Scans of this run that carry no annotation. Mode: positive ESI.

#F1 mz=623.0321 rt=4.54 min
strong (>30%): 623.032 558.018 540.007 477.989
medium (5-30%): 541.005 475.993 457.978 455.988 415.972 413.975 393.970 351.959 331.953 291.941 289.943
weak (<5%): 478.977 395.958 373.962 353.958 290.926 287.945 125.988

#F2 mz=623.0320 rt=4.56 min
strong (>30%): 623.032 558.018 540.005 477.989
medium (5-30%): 541.011 475.992 457.983 455.989 415.971 413.975 393.968 353.955 351.960 331.951 289.942
weak (<5%): 478.984 395.965 290.926

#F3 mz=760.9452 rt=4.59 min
strong (>30%): 522.286 464.281
medium (5-30%): 524.289 523.292 505.279 504.274 487.266 486.265 482.293 466.280 465.285 297.084
weak (<5%): 483.301

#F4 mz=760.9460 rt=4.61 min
strong (>30%): 522.285 464.281
medium (5-30%): 524.288 523.289 505.275 504.274 487.267 486.265 482.290 466.282 465.285
weak (<5%): 483.298

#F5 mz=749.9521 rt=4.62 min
strong (>30%): 464.281
medium (5-30%): 482.292 466.284 465.285
weak (<5%): 483.299 339.267

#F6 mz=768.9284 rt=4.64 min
strong (>30%): 522.287 465.286 464.282
medium (5-30%): 523.288 504.275 502.230 486.261 482.298 466.282 339.268
weak (<5%): 544.268 487.269 483.299

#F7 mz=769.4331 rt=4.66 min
strong (>30%): 522.286 465.284 464.281
medium (5-30%): 544.269 524.291 523.290 504.276 502.227 486.265 482.287 466.281
weak (<5%): 505.278 483.298

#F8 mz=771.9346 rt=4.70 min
strong (>30%): 522.283 504.273 465.283 464.283
medium (5-30%): 545.271 544.252 524.283 523.286 506.280 505.276 502.227 487.267 486.264 482.292 466.277 339.261 201.157
weak (<5%): 523.222 503.238 483.305 215.179 148.003

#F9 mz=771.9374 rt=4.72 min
strong (>30%): 522.283 504.281 465.285 464.281
medium (5-30%): 544.273 523.286 522.193 505.280 502.232 500.301 487.268 486.265 482.296 466.275 339.270
weak (<5%): 503.235 483.291

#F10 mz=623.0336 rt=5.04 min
strong (>30%): 623.032 558.013 540.006 477.987
medium (5-30%): 559.014 541.009 475.993 457.979 455.987 415.973 413.973 395.969 393.971 353.957 352.944 351.960 333.949 331.953 289.941 287.946 248.978 204.971

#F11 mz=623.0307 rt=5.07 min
strong (>30%): 623.033 558.017 540.006 477.987
medium (5-30%): 541.007 478.978 475.995 457.983 455.990 415.972 413.974 395.966 393.969 351.958 331.954 291.937 290.928 289.941 287.948
weak (<5%): 353.947 352.947 247.931

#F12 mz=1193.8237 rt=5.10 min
strong (>30%): 803.542 431.273 414.273 413.264
medium (5-30%): 805.547 804.548 454.287 432.282 415.287

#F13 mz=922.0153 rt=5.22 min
strong (>30%): 922.014 473.330
medium (5-30%): 889.925 474.318 473.264 472.333 471.295 469.300 402.228 275.134 233.129 164.048
weak (<5%): 545.208 544.050 322.995 205.107 163.005

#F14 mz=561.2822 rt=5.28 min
strong (>30%): 527.297 526.296 148.000 142.937
medium (5-30%): 559.264 544.317 544.271 528.282 527.163 505.308 401.274 400.298 379.268 286.231 255.210 217.152 211.149 173.125 149.129 147.117 145.098 144.935

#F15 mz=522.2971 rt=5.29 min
strong (>30%): 486.264 184.072 148.001
medium (5-30%): 504.316 504.272 488.280 487.266 486.198 339.280 248.084 215.179 201.159 199.148 185.072 161.129 161.079 159.114 149.997 135.113 121.097 105.067 104.103

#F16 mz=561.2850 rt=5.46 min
strong (>30%): 561.285 142.935
medium (5-30%): 528.305 506.329 506.291 442.331 441.331 381.316 148.001
weak (<5%): 507.333 215.177 159.112

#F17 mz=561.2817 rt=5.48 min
strong (>30%): 561.280 142.935
medium (5-30%): 528.301 506.335 459.354 441.329 148.001
weak (<5%): 507.319 365.326

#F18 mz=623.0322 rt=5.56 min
strong (>30%): 623.034 558.017 540.006 477.988
medium (5-30%): 541.008 478.989 475.993 457.981 455.987 415.972 413.980 393.968 353.953 351.961 333.952 331.956 291.938 290.927 289.935 245.935 125.987
weak (<5%): 287.941

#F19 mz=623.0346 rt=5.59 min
strong (>30%): 623.030 540.006 477.991
medium (5-30%): 558.015 541.003 475.995 457.978 455.987 415.974 413.977 393.969 351.960 331.951 289.941 287.948 125.987
weak (<5%): 559.021 478.988 373.965 353.956 329.960 292.921

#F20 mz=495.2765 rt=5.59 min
strong (>30%): 379.297 184.071
medium (5-30%): 477.258 419.225 398.292 397.308 339.271 322.259 321.251 267.178 251.175 211.146 210.135 209.133 197.133 195.115 183.114 173.097 173.058 169.095 155.088 104.102

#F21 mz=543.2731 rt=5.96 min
strong (>30%): 142.933
medium (5-30%): 543.272 485.259 339.273 184.074 142.897 104.100
weak (<5%): 486.273 423.311 238.165 215.180 184.049 160.948 144.926 126.017

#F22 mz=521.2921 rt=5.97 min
strong (>30%): 184.070
medium (5-30%): 486.264 441.333 424.324 423.323 339.288 147.999 104.103
weak (<5%): 442.340 124.992

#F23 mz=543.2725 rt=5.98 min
strong (>30%): 543.267 142.934
medium (5-30%): 486.263 485.265 485.197 454.929 424.320 423.325 339.277 201.159 184.072 160.944 144.932 142.909 134.993 104.098
weak (<5%): 487.244 342.277 185.068 107.079

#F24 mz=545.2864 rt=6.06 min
strong (>30%): 142.935
medium (5-30%): 545.287 485.265 184.070 160.950 144.930 142.905
weak (<5%): 543.268 146.984

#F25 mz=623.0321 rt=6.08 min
strong (>30%): 623.032 558.020 540.008 477.985
medium (5-30%): 541.015 475.996 457.987 455.986 416.956 415.970 413.978 393.966 373.966 353.957 351.956 333.951 331.953 291.930 289.944 269.936 168.002
weak (<5%): 290.924

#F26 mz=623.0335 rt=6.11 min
strong (>30%): 623.030 558.018 540.009 477.988
medium (5-30%): 541.010 475.994 457.987 455.988 415.969 413.978 411.977 393.971 351.961 333.946 331.948 291.939 289.948 269.938
weak (<5%): 478.990 329.959 311.947 287.942

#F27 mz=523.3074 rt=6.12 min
strong (>30%): 184.070
medium (5-30%): 486.265 443.344 426.342 425.343 425.283 407.336 339.292 185.074 147.997 125.003 104.101
weak (<5%): 444.366 444.332 423.311 341.309 340.289 255.208 184.004 124.972 105.055

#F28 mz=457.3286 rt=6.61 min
strong (>30%): 457.325
medium (5-30%): 341.204 265.076 149.005

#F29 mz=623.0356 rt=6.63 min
strong (>30%): 623.033 540.005 477.987
medium (5-30%): 558.016 541.009 539.895 478.979 475.992 457.983 455.989 416.957 415.976 413.966 393.972 352.943 351.961 331.956 329.955 287.947
weak (<5%): 290.929 269.937 184.068

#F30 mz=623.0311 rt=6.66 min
strong (>30%): 623.031 558.018 540.007 477.988
medium (5-30%): 559.024 541.000 478.993 475.994 457.984 455.986 415.960 413.977 395.960 393.973 353.955 351.956 331.951 329.964 290.931 289.937 269.937
weak (<5%): 411.988

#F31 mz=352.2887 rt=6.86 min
strong (>30%): 264.266 184.070
medium (5-30%): 265.262 185.070 124.993

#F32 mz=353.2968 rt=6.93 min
strong (>30%): 264.265 184.069
medium (5-30%): 265.270 236.239 185.076

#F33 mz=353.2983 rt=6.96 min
strong (>30%): 264.264 184.071
medium (5-30%): 265.268 236.237 185.073 124.996
weak (<5%): 256.260

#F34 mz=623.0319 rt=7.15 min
strong (>30%): 623.032 558.014 540.005 477.985
medium (5-30%): 541.004 478.986 475.992 457.979 455.988 416.958 415.975 413.977 393.966 391.973 351.957 349.951 333.957 331.953 329.952 289.942 269.943 125.989

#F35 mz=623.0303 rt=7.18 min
strong (>30%): 623.031 540.007 477.990
medium (5-30%): 558.008 557.950 540.996 493.999 478.976 475.999 457.994 457.963 455.983 415.976 413.969 393.969 353.956 352.950 351.959 331.943 329.964 289.938 269.936

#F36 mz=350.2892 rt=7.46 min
strong (>30%): 264.264 184.071
medium (5-30%): 236.230 185.073 184.029
weak (<5%): 274.891 265.272 265.249 98.964

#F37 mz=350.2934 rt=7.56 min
strong (>30%): 264.264 184.070
medium (5-30%): 236.238 201.132 185.074 124.999
weak (<5%): 264.150 256.258

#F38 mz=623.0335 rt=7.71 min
strong (>30%): 623.029 558.023 540.008 477.986 475.994
medium (5-30%): 541.000 539.919 495.954 455.983 416.974 415.981 413.972 393.972 351.960 336.955 331.957 311.939 290.929 289.933 287.942 247.935 226.980

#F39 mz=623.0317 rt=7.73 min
strong (>30%): 623.031 558.020 540.009 477.988
medium (5-30%): 559.030 541.017 475.983 457.989 455.985 415.961 413.969 393.978 373.961 354.925 351.961 333.950 331.950 329.960 292.930 290.926 289.939 125.987

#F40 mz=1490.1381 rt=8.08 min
strong (>30%): 758.583 732.562 184.071
medium (5-30%): 1490.126 1488.119 830.569 804.565 783.567 782.572 780.562 759.572 756.565 755.528 755.476 754.535 753.574 733.559 731.598 728.535 707.536 706.529 185.074

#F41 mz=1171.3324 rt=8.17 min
strong (>30%): 830.563 804.547 780.551 754.524 753.584 184.070
medium (5-30%): 832.569 831.570 829.544 805.559 782.557 781.558 755.536 745.465 722.470 721.489 694.523 571.469 570.509 198.087 185.080 146.979

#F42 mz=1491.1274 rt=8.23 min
strong (>30%): 184.069
medium (5-30%): 1491.138 1489.197 1489.120 805.558 804.558 781.558 780.556 780.492 759.580 758.573 755.549 754.540 753.582 733.561 733.529 732.628 732.558 731.609 706.540 185.072 104.101

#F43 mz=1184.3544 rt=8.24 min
strong (>30%): 804.543 781.552 780.551 754.519 753.593 184.071
medium (5-30%): 831.567 830.580 828.564 805.556 783.507 781.501 780.455 780.392 755.540 754.564 745.497 728.509 722.491 721.469 185.074 146.974

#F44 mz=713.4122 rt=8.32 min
strong (>30%): 297.082
medium (5-30%): 713.409 298.084 184.071

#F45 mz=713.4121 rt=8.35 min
strong (>30%): 297.082
medium (5-30%): 298.086 184.071

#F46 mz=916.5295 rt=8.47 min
strong (>30%): 781.553 780.553 721.476 146.980
medium (5-30%): 830.573 804.556 782.545 780.449 780.391 754.554 753.571 723.474 722.482 720.539 598.492 597.499 597.461 576.499 575.492 200.954 164.986 146.939

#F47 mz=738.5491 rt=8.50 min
strong (>30%): 738.551 184.071
medium (5-30%): 683.459 559.461 537.474 186.073 185.077 146.978
weak (<5%): 361.284

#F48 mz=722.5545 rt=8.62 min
strong (>30%): 722.557 184.071
weak (<5%): 185.076

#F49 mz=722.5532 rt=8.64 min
strong (>30%): 722.554
medium (5-30%): 184.071
weak (<5%): 185.074

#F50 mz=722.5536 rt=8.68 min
strong (>30%): 722.552 184.071
weak (<5%): 185.073

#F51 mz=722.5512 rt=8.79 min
strong (>30%): 184.070
medium (5-30%): 722.551 185.073

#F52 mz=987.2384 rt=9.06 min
strong (>30%): 987.233 985.239 780.554
medium (5-30%): 985.126 831.552 795.564 794.548 782.543 781.541 781.472 780.456 722.490 721.468 597.474 472.911 378.903 355.066 310.934 270.989 239.080 226.940 200.944

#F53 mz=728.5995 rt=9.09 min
strong (>30%): 264.264 184.069
medium (5-30%): 548.539 530.533 282.277 265.268 252.260 146.977

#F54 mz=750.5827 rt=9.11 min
strong (>30%): 750.584 184.070
medium (5-30%): 570.523 185.073 146.979
weak (<5%): 694.515 571.482 226.952 216.922 186.078

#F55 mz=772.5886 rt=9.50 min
strong (>30%): 226.949 184.070
medium (5-30%): 362.925 264.267 185.075 158.957 146.976

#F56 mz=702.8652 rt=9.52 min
strong (>30%): 226.949 184.071 158.963
medium (5-30%): 699.646 362.909 294.927 227.956 226.908 216.919 200.951 185.071 184.042 158.931
weak (<5%): 569.345 364.880 299.060 227.908

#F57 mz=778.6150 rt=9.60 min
strong (>30%): 778.612 184.070 146.979
medium (5-30%): 722.457 721.476 598.490 597.487 576.512 575.505 226.950 216.921 200.944
weak (<5%): 721.380 720.528 437.862 336.920 294.944 264.275 243.930 184.029 135.000 125.002

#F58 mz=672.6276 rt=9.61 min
strong (>30%): 672.625
medium (5-30%): 336.925 297.056 270.972 226.946 216.922 200.951 200.924 134.997
weak (<5%): 655.631 537.161 264.252 262.936 231.077 175.036 170.027 119.078 109.106

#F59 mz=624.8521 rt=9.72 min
strong (>30%): 622.031 226.953
medium (5-30%): 623.029 621.888 557.994 540.018 477.985 475.988 455.982 413.980 393.964 340.357 340.300 312.302 311.285 227.949 226.908 216.919 200.952 158.959 156.988
weak (<5%): 218.915

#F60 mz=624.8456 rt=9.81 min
strong (>30%): 622.029 226.949 216.919
medium (5-30%): 623.032 621.915 621.882 558.023 539.994 477.986 352.901 340.354 311.291 289.946 218.918 200.950 158.958
weak (<5%): 476.003 455.970 415.972 413.982 351.946 218.895

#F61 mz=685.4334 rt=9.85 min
strong (>30%): 685.433
weak (<5%): 226.949

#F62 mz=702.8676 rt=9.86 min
strong (>30%): 226.951
medium (5-30%): 362.922 294.932 184.069 158.956

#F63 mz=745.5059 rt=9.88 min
strong (>30%): 200.951 184.069
medium (5-30%): 685.444 336.921 270.971 226.952 185.074 135.000
weak (<5%): 686.437 544.253 404.915

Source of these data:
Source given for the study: animalia
MS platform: maXis
Preparation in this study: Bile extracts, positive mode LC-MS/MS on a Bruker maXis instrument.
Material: bile
Method: positive mode LC-MS/MS, maXis
Project: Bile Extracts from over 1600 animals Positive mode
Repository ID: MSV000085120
